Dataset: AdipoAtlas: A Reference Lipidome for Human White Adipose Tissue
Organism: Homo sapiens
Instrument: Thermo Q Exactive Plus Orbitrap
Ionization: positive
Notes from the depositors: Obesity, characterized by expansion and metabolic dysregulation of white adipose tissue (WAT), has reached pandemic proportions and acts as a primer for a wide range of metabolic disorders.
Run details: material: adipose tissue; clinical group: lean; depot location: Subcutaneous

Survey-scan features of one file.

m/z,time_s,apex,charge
484.384,233,5.2e5,-
308.279,233,1.2e6,-
396.332,233,7.8e5,-
323.222,234,1.1e6,1
313.143,234,7.0e5,1
286.238,235,6.1e5,-
289.216,236,1.1e6,-
269.247,239,1.1e6,1
268.263,240,4.9e6,1
305.211,240,9.3e5,1
574.042,240,2.0e6,1
545.360,241,5.3e5,-
617.734,241,8.8e5,3
603.058,242,1.2e6,-
764.495,242,1.2e6,-
786.006,243,1.4e6,2
499.310,243,8.2e5,1
682.931,243,5.5e5,-
594.879,243,5.2e5,-
808.020,243,7.5e5,1
638.905,243,5.2e5,-
603.393,244,1.0e6,-
829.531,244,5.7e5,-
253.143,245,9.8e5,-
251.200,245,7.5e5,-
726.455,245,5.4e5,-
589.052,245,9.2e5,-
141.000,246,3.2e6,-
573.708,246,2.4e6,-
214.085,246,7.8e5,-
279.149,246,6.2e5,-
763.492,246,2.9e6,-
698.456,246,1.6e6,-
742.482,246,1.5e6,-
682.429,246,6.9e5,1
603.727,246,6.6e5,-
618.403,246,6.1e5,-
588.382,247,1.9e6,3
121.029,247,1.2e6,-
279.232,247,5.6e5,-
223.096,247,1.3e6,1
574.376,247,1.2e6,-
704.442,247,6.6e5,2
720.970,247,6.2e5,-
559.032,248,3.0e6,3
544.357,248,3.0e6,-
763.993,248,2.1e6,-
530.350,248,1.2e6,3
259.190,248,9.2e5,1
149.020,248,9.1e5,-
214.084,249,7.6e5,-
807.518,249,1.1e6,-
485.655,249,9.5e5,-
566.377,249,5.8e5,-
742.983,249,5.4e5,-
675.439,250,5.5e6,2
697.452,250,5.3e6,2
653.426,250,5.1e6,2
719.466,250,4.2e6,2
609.400,250,4.1e6,2
529.682,250,3.5e6,3
544.691,250,2.8e6,3
515.006,250,2.4e6,3
281.166,250,2.2e6,1
785.505,250,1.6e6,-
616.390,250,9.7e5,-
638.403,250,8.2e5,-
550.351,250,8.0e5,-
631.413,250,4.8e6,2
741.479,250,3.7e6,2
146.980,250,3.4e6,-
209.081,250,3.1e6,-
191.070,250,2.5e6,1
190.050,250,1.7e6,1
167.034,250,1.3e6,1
572.364,250,8.4e5,2
587.387,251,3.2e6,2
121.029,251,2.0e6,-
342.167,251,5.3e5,1
579.293,251,2.2e6,1
500.331,251,1.7e6,3
660.416,251,8.5e5,2
330.264,251,7.7e5,1
265.143,251,6.8e5,1
468.308,251,6.0e5,1
141.000,252,2.9e6,-
273.185,252,2.5e6,1
676.443,252,1.7e6,2
506.325,252,6.1e5,-
616.892,252,6.0e5,2
594.377,252,8.2e5,1
528.338,252,7.3e5,-
121.029,253,1.9e6,1
565.876,253,1.6e6,-
632.417,253,1.1e6,-
149.027,253,1.1e6,1
214.084,253,9.1e5,-
382.370,253,6.5e5,-
543.361,253,2.1e6,-
279.152,253,1.1e6,-
610.403,253,9.4e5,-
698.957,253,5.9e5,-
485.990,253,5.5e5,-
146.980,254,3.6e6,-
118.065,254,1.9e6,-
125.986,254,1.5e6,-
214.095,255,9.3e5,-
484.311,255,5.4e5,2
381.367,256,2.7e6,-
565.374,256,2.4e6,-
521.348,256,1.8e6,2
543.863,256,1.2e6,-
372.311,256,6.1e5,-
499.335,256,1.1e6,1
588.391,256,6.0e5,-
214.085,258,7.6e5,-
477.322,258,6.6e5,-
499.837,258,6.0e5,2
286.238,261,6.8e5,1
399.250,262,1.2e6,1
316.248,265,8.7e5,1
331.227,265,5.5e5,1
338.230,266,9.1e5,-
264.253,267,1.3e6,-
247.227,267,3.8e6,1
103.956,268,1.3e6,-
214.084,268,8.2e5,-
291.253,268,7.0e5,1
149.023,269,3.5e6,-
308.279,269,8.4e5,-
454.374,275,8.0e5,-
410.347,276,8.9e5,1
130.086,276,6.6e5,-
310.238,276,3.7e6,-
330.264,276,1.9e6,-
283.149,276,1.5e6,1
214.084,276,8.5e5,-
107.050,276,7.1e5,-
498.400,278,6.5e5,-
352.246,278,9.4e5,1
398.326,278,8.1e5,1
494.324,279,1.8e6,1
311.241,279,7.8e5,-
366.321,281,8.5e5,1
556.369,282,1.5e6,-
578.382,282,7.9e5,2
556.871,283,8.4e5,2
214.085,283,6.7e5,-
534.356,284,2.4e6,2
512.343,284,3.5e6,2
329.211,286,1.7e6,1
490.330,287,5.0e6,2
226.951,287,1.1e6,-
918.599,287,7.1e5,1
468.317,288,5.9e6,2
269.190,288,6.7e5,-
214.084,289,8.0e5,-
446.303,290,5.7e6,2
424.290,290,3.7e6,2
874.573,290,1.3e6,1
830.546,290,2.0e6,1
383.070,290,9.7e5,-
536.372,290,7.0e5,1
403.238,290,5.6e5,-
786.520,291,2.8e6,1
301.216,291,1.9e6,1
172.115,291,1.1e6,-
514.359,291,1.1e6,2
463.342,291,5.2e5,2
742.494,291,3.1e6,-
492.345,291,1.9e6,2
441.329,291,6.7e5,-
118.065,292,2.1e6,-
216.085,292,5.6e6,-
402.277,292,1.5e6,2
698.468,293,2.6e6,1
743.497,293,1.1e6,1
568.340,293,9.4e5,-
878.604,293,5.2e5,1
470.332,294,2.6e6,2
654.442,294,2.1e6,1
610.416,294,1.4e6,-
419.316,294,8.2e5,-
300.280,294,8.1e5,-
448.319,295,3.6e6,2
566.390,295,8.3e5,-
118.065,295,2.2e6,-
324.278,296,9.3e5,-
214.084,296,8.5e5,-
452.229,296,5.8e5,1
300.281,296,7.9e5,-
384.242,296,5.9e5,1
426.306,297,3.9e6,2
104.107,297,2.5e6,-
628.426,297,5.5e5,1
790.551,298,2.0e6,1
834.578,298,9.4e5,1
404.293,299,2.2e6,2
584.400,300,9.0e5,1
746.525,301,2.5e6,1
